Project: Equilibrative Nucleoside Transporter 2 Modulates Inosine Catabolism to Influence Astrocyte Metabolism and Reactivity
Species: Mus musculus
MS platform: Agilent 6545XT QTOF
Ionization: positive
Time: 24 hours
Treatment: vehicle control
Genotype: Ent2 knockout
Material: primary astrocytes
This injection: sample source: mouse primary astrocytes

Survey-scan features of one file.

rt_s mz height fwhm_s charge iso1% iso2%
340 121.064 3.0e2 10 - - -
341 196.877 5.1e2 6 - - -
341 77.038 4.8e2 14 - - -
341 109.065 4.0e2 11 - - -
341 122.097 3.8e2 12 - - -
341 154.086 2.6e2 6 - - -
341 127.075 4.2e2 8 - - -
342 101.060 3.6e2 13 - - -
342 750.148 7.3e2 2 - - -
342 766.122 6.2e2 2 - - -
343 405.009 4.4e2 2 - - -
343 342.017 7.0e2 6 - - -
344 366.053 9.2e2 6 - - -
344 244.039 7.7e2 7 - - -
344 389.120 1.3e3 4 - - -
344 357.962 5.1e2 6 - - -
345 341.988 9.6e2 7 - - -
345 405.095 7.1e2 5 - - -
345 326.013 6.2e2 8 - - -
345 469.152 5.6e2 4 - - -
345 102.091 4.6e2 6 - - -
345 304.097 1.0e3 8 - - -
345 451.141 8.6e2 5 - - -
345 56.049 7.9e2 6 - - -
346 158.951 5.7e2 7 - - -
346 162.955 3.9e2 6 - - -
346 408.071 3.6e2 5 - - -
347 205.154 1.1e3 10 - - -
347 290.145 4.1e2 4 - - -
348 771.883 4.9e2 2 - - -
348 771.631 4.8e2 2 - - -
348 85.084 4.1e2 6 - - -
349 196.877 5.7e2 6 - - -
349 146.165 4.6e2 5 - - -
349 174.896 4.2e2 5 - - -
350 129.102 3.5e2 6 - - -
350 72.080 9.8e2 10 - - -
350 116.071 6.8e2 5 - - -
350 115.123 5.1e2 6 - - -
350 180.904 4.9e2 5 - - -
350 103.955 4.0e2 3 - - -
350 142.948 3.2e2 3 - - -
351 212.851 4.1e2 5 - - -
351 112.113 3.9e2 4 - - -
351 104.071 3.3e2 4 - - -
352 743.085 8.0e2 5 3 117 -
352 55.054 2.9e2 2 - - -
352 726.151 4.9e2 2 - - -
353 1036.974 5.2e2 5 - - -
353 258.110 1.2e3 8 - - -
353 1014.996 1.2e3 4 1 29 -
353 113.060 3.8e2 13 - - -
353 85.065 2.9e2 11 - - -
354 583.914 7.2e2 8 - - -
354 408.179 2.9e2 4 - - -
354 182.082 7.1e2 7 - - -
354 530.985 6.7e2 7 - - -
355 551.964 7.0e2 9 - - -
355 82.998 3.9e2 6 - - -
355 154.086 3.2e2 3 - - -
355 712.189 6.1e2 2 - - -
355 101.060 4.9e2 114 - - -
355 112.051 3.8e2 3 - - -
356 115.076 3.9e2 12 - - -
356 137.097 3.8e2 16 - - -
356 337.142 3.5e2 8 - - -
356 322.077 9.7e2 3 - - -
356 128.070 4.8e2 60 - - -
356 121.064 2.8e2 9 - - -
357 130.050 5.7e2 3 - - -
357 304.065 5.4e2 2 - - -
357 109.051 4.9e2 8 - - -
357 124.076 4.0e2 17 - - -
357 605.894 3.5e2 4 - - -
357 100.076 3.4e2 11 - - -
357 183.102 2.5e2 7 - - -
357 84.045 9.9e2 4 - - -
357 111.044 2.8e2 8 - - -
358 425.362 2.9e2 10 - - -
358 205.155 2.9e2 2 - - -
359 427.377 3.8e2 17 - - -
359 463.317 2.9e2 10 - - -
361 125.071 4.0e2 17 - - -
361 55.054 3.0e2 2 - - -
361 165.054 2.7e2 3 - - -
361 95.060 3.9e2 4 - - -
361 174.896 3.2e2 4 - - -
362 133.098 8.0e2 8 - - -
362 119.087 3.4e2 22 - - -
362 114.103 1.2e3 8 - - -
362 177.124 5.9e2 8 - - -
363 71.049 4.1e2 5 - - -
363 131.129 6.4e2 7 - - -
363 152.057 5.5e2 3 - - -
363 466.012 4.9e2 4 - - -
363 503.967 4.0e2 3 - - -
363 129.102 3.7e2 10 - - -
363 164.930 3.0e2 8 - - -
364 112.087 8.2e2 7 - - -
364 98.060 6.8e2 10 - - -
364 115.087 6.8e2 10 - - -
364 200.095 5.6e2 12 - - -
364 438.117 4.8e2 2 - - -
364 157.108 4.4e2 4 - - -
364 121.040 3.8e2 4 - - -
364 251.982 3.2e2 6 - - -
365 180.904 6.1e2 12 - - -
365 88.076 5.5e2 8 - - -
365 127.098 5.1e2 9 - - -
365 734.863 7.6e2 3 - - -
365 734.612 4.6e2 2 - - -
365 979.148 3.8e2 2 3 123 -
366 112.112 1.1e3 8 - - -
366 735.115 8.0e2 2 - - -
366 111.080 6.1e2 39 - - -
366 144.927 4.6e2 8 - - -
366 55.054 4.1e2 4 - - -
366 218.860 3.5e2 7 - - -
366 110.071 9.9e2 57 - - -
366 196.877 5.7e2 12 - - -
367 212.851 3.0e2 5 - - -
367 176.875 2.9e2 4 - - -
368 121.040 3.2e2 2 - - -
369 544.912 9.9e2 3 - - -
369 528.937 4.7e2 2 - - -
369 123.117 3.9e2 19 - - -
369 437.097 2.7e2 6 - - -
369 522.930 1.3e3 3 - - -
369 103.086 4.2e2 15 - - -
369 560.886 3.5e2 2 - - -
369 465.980 2.5e2 2 - - -
370 109.065 5.1e2 10 - - -
370 139.075 4.9e2 93 - - -
370 556.136 8.1e2 2 - - -
370 152.070 4.4e2 33 - - -
370 127.075 3.9e2 25 - - -
370 125.096 3.3e2 5 - - -
371 427.377 3.3e2 9 - - -
371 144.113 4.0e2 11 - - -
371 186.077 3.3e2 3 - - -
372 307.083 8.3e2 5 2 42 -
372 96.081 7.8e2 48 - - -
372 586.254 3.4e2 2 - - -
372 84.045 9.9e2 7 - - -
372 744.080 8.9e2 3 - - -
372 258.110 7.8e2 8 - - -
372 935.970 5.5e2 3 2 105 -
372 810.134 4.7e2 2 - - -
372 114.066 4.0e2 2 - - -
372 275.567 3.0e2 3 - - -
373 484.115 7.1e2 4 - - -
373 130.050 6.5e2 7 - - -
373 166.063 5.0e2 7 - - -
373 669.077 4.9e2 4 - - -
373 308.089 3.9e2 4 - - -
373 446.135 3.3e2 5 - - -
374 689.069 3.8e2 5 - - -
374 375.098 7.8e2 14 - - -
374 657.121 7.7e2 6 - - -
375 673.095 1.0e3 6 1 28 -
375 359.124 4.8e2 8 - - -
375 711.049 3.5e2 4 - - -
375 337.141 3.5e2 14 - - -
375 107.086 3.4e2 30 - - -
375 206.055 2.8e2 6 - - -
375 143.154 2.5e2 6 - - -
376 105.954 5.7e2 39 - - -
376 695.076 4.2e2 6 - - -
376 281.048 3.5e2 2 - - -
376 205.034 3.2e2 10 - - -
376 119.088 3.2e2 5 - - -
376 198.197 6.4e2 119 - - -
376 180.998 5.5e2 10 - - -
376 153.091 3.6e2 35 - - -
376 463.318 2.9e2 4 - - -
377 103.955 1.2e3 19 - - -
377 138.952 2.9e2 3 - - -
377 115.076 4.5e2 16 - - -
377 429.240 3.5e2 38 - - -
377 437.097 3.5e2 2 - - -
378 90.935 4.8e2 15 - - -
378 124.076 4.2e2 8 - - -
379 629.243 5.7e2 4 - - -
379 183.102 3.3e2 9 - - -
380 137.097 3.5e2 2 - - -
380 195.138 2.9e2 8 - - -
380 483.991 1.3e3 4 - - -
380 505.971 6.7e2 4 - - -
380 521.946 4.0e2 4 - - -
380 543.927 3.3e2 2 - - -
380 581.186 3.1e2 2 - - -
381 123.055 3.4e2 13 - - -
382 85.065 6.0e2 16 - - -
382 95.024 5.1e2 5 - - -
382 56.049 4.5e2 10 - - -
382 67.055 4.1e2 9 - - -
383 413.213 6.8e2 5 - - -
383 425.362 3.6e2 31 - - -
383 218.859 4.6e2 10 - - -
383 320.218 4.5e2 7 - - -
383 102.091 3.8e2 8 - - -
383 139.095 2.7e2 5 - - -
384 112.076 6.3e2 6 - - -
384 195.137 3.4e2 4 - - -
385 203.223 8.8e2 6 - - -
385 246.156 8.4e2 6 - - -
385 180.904 5.7e2 47 - - -
385 113.060 4.7e2 285 - - -
385 164.929 3.7e2 13 - - -
385 95.049 2.7e2 3 - - -
385 82.065 8.7e2 39 - - -
385 196.877 4.2e2 38 - - -
386 115.076 3.4e2 15 - - -
386 121.101 6.2e2 19 - - -
386 144.139 3.2e2 4 - - -
386 246.181 2.5e2 3 - - -
387 137.097 3.6e2 17 - - -
388 545.978 1.3e3 5 - - -
388 561.952 7.9e2 5 - - -
388 583.933 4.9e2 8 - - -
388 567.960 4.5e2 5 - - -
388 112.076 4.6e2 3 - - -
389 127.075 3.8e2 19 - - -
389 124.076 3.9e2 11 - - -
389 139.094 3.1e2 3 - - -
390 463.317 3.1e2 17 - - -
390 98.975 5.5e2 81 - - -
391 109.064 4.8e2 19 - - -
391 421.328 3.7e2 11 - - -
391 250.987 3.5e2 10 - - -
391 156.139 2.7e2 3 - - -
391 111.080 5.9e2 16 - - -
391 140.056 5.4e2 12 - - -
391 119.087 3.7e2 8 - - -
392 165.054 4.0e2 16 - - -
392 139.051 6.0e2 83 - - -
392 113.046 5.7e2 15 - - -
393 182.080 5.4e2 27 - - -
393 94.065 3.2e2 6 - - -
393 251.982 3.6e2 21 - - -
393 95.060 2.9e2 3 - - -
394 153.091 4.5e2 14 - - -
394 111.044 3.3e2 5 - - -
394 212.095 2.4e2 5 - - -
394 100.076 9.4e2 9 - - -
394 107.086 3.7e2 18 - - -
394 427.378 3.4e2 18 - - -
395 110.096 7.3e2 88 - - -
395 85.065 3.5e2 7 - - -
395 153.138 4.0e2 56 - - -
395 112.076 3.9e2 5 - - -
396 484.276 1.3e3 6 1 34 -
396 240.170 4.4e2 4 - - -
396 164.929 2.6e2 2 - - -
398 125.071 4.3e2 41 - - -
399 122.097 5.1e2 67 - - -
399 132.076 4.5e2 75 - - -
399 180.998 3.3e2 8 - - -
399 129.102 6.6e2 16 - - -
399 218.859 3.3e2 8 - - -
399 119.088 3.0e2 5 - - -
400 139.095 3.0e2 6 - - -
401 434.261 7.4e2 9 2 60 -
401 99.099 2.8e2 4 - - -
401 113.114 4.0e2 6 - - -
401 195.122 3.2e2 8 - - -
402 176.875 4.2e2 59 - - -
402 111.044 3.3e2 4 - - -
402 250.987 3.2e2 14 - - -
403 107.086 3.6e2 9 - - -
403 143.154 3.1e2 9 - - -
403 251.982 4.0e2 20 - - -
404 183.109 3.2e2 4 - - -
404 142.142 2.8e2 4 - - -
404 127.075 3.7e2 30 - - -
406 55.054 5.0e2 83 - - -
407 130.142 5.4e2 62 - - -
407 123.055 3.3e2 3 - - -
408 115.076 3.2e2 5 - - -
409 100.076 1.1e3 8 - - -
409 143.154 2.6e2 2 - - -
409 218.860 3.0e2 7 - - -
410 142.032 7.2e2 21 - - -
410 165.054 3.9e2 4 - - -
410 117.102 9.6e2 5 - - -
410 111.080 5.3e2 6 - - -
410 79.054 4.5e2 87 - - -
410 183.102 3.5e2 14 - - -
411 205.035 3.0e2 6 - - -
411 103.086 5.2e2 83 - - -
411 109.064 3.5e2 4 - - -
412 138.066 7.4e2 12 - - -
412 230.132 4.0e2 23 - - -
412 227.186 3.7e2 23 - - -
412 113.115 3.0e2 7 - - -
412 152.070 3.3e2 5 - - -
412 164.930 3.1e2 16 - - -
413 291.184 3.5e2 15 - - -
413 216.226 9.7e2 110 - - -
413 325.160 5.2e2 7 - - -
413 85.066 2.4e2 4 - - -
414 199.132 2.8e2 3 - - -
414 375.097 3.2e2 8 - - -
415 244.148 6.1e2 24 - - -
415 262.128 3.0e2 4 - - -
416 143.089 3.6e2 9 - - -
417 195.138 2.9e2 6 - - -
417 437.302 2.6e2 9 - - -
418 427.377 3.0e2 10 - - -
418 143.154 3.1e2 5 - - -
419 195.122 3.5e2 4 - - -
419 159.168 7.2e2 88 - - -
419 187.144 6.0e2 12 - - -
419 155.070 4.0e2 107 - - -
419 156.148 3.2e2 4 - - -
420 99.099 4.2e2 29 - - -
420 421.328 3.4e2 11 - - -
421 107.086 3.4e2 3 - - -
421 205.035 3.0e2 5 - - -
421 429.239 2.6e2 3 - - -
421 152.070 4.3e2 6 - - -
421 108.080 3.0e2 6 - - -
422 109.065 4.5e2 8 - - -
422 180.998 3.9e2 9 - - -
422 155.108 2.9e2 4 - - -
422 375.098 3.4e2 9 - - -
422 121.040 2.5e2 2 - - -
423 725.004 4.8e2 4 3 117 -
424 165.054 3.1e2 2 - - -
426 158.118 3.7e2 7 - - -
426 139.094 2.8e2 12 - - -
427 130.086 5.8e2 16 - - -
427 123.055 2.8e2 2 - - -
428 429.240 2.3e2 5 - - -
428 239.114 5.4e2 10 - - -
429 153.091 4.0e2 32 - - -
429 218.186 4.0e2 20 - - -
429 183.102 3.0e2 5 - - -
430 111.081 4.7e2 17 - - -
430 128.070 4.5e2 26 - - -
430 112.076 3.8e2 28 - - -
430 95.060 3.6e2 4 - - -
430 164.929 2.8e2 3 - - -
431 84.045 4.0e2 34 - - -
431 127.075 3.7e2 3 - - -
431 375.097 3.3e2 6 - - -
431 200.095 5.8e2 24 - - -
431 129.102 4.4e2 15 - - -
432 160.901 1.2e3 106 - - -
432 195.122 3.4e2 8 - - -
432 203.223 9.4e2 66 - - -
432 137.097 2.9e2 6 - - -
433 726.652 9.3e2 4 - - -
433 463.317 2.5e2 5 - - -
433 726.508 9.0e2 4 - - -
433 847.256 5.1e2 3 3 96 -
433 726.794 4.0e2 3 - - -
433 847.090 3.8e2 3 3 119 -
433 1016.705 3.4e2 3 - - -
434 726.366 9.3e2 4 - - -
434 726.223 6.2e2 4 - - -
434 726.078 3.7e2 3 - - -
434 429.240 3.0e2 7 - - -
434 154.086 2.6e2 3 - - -
435 370.252 5.2e2 10 - - -
435 124.076 4.2e2 8 - - -
435 113.115 3.1e2 10 - - -
437 164.929 3.1e2 7 - - -
437 180.904 3.0e2 6 - - -
438 232.165 3.7e2 2 - - -
438 250.987 3.5e2 33 - - -
438 143.154 3.2e2 13 - - -
438 152.070 3.3e2 19 - - -
439 127.075 3.1e2 4 - - -
439 105.954 3.9e2 16 - - -
440 251.981 2.9e2 6 - - -
441 299.207 4.6e2 7 - - -
441 180.998 3.6e2 14 - - -
441 429.238 2.8e2 5 - - -
442 425.362 3.4e2 42 - - -
442 115.076 3.4e2 28 - - -
442 124.076 3.9e2 7 - - -
443 157.169 3.0e2 4 - - -
443 153.091 3.2e2 5 - - -
445 427.379 2.6e2 3 - - -
446 107.086 3.6e2 17 - - -
446 375.098 3.2e2 4 - - -
446 988.313 3.5e2 3 - - -
447 706.226 7.7e2 5 - - -
447 617.824 7.7e2 3 2 44 -
447 706.369 7.6e2 4 - - -
447 617.948 7.6e2 4 - - -
447 109.065 4.8e2 6 - - -
447 823.428 4.4e2 3 3 136 -
447 988.512 3.9e2 3 - - -
447 195.122 2.9e2 10 - - -
447 706.082 7.8e2 4 - - -
447 618.073 7.2e2 4 - - -
447 705.940 5.8e2 3 - - -
447 988.111 4.3e2 3 - - -
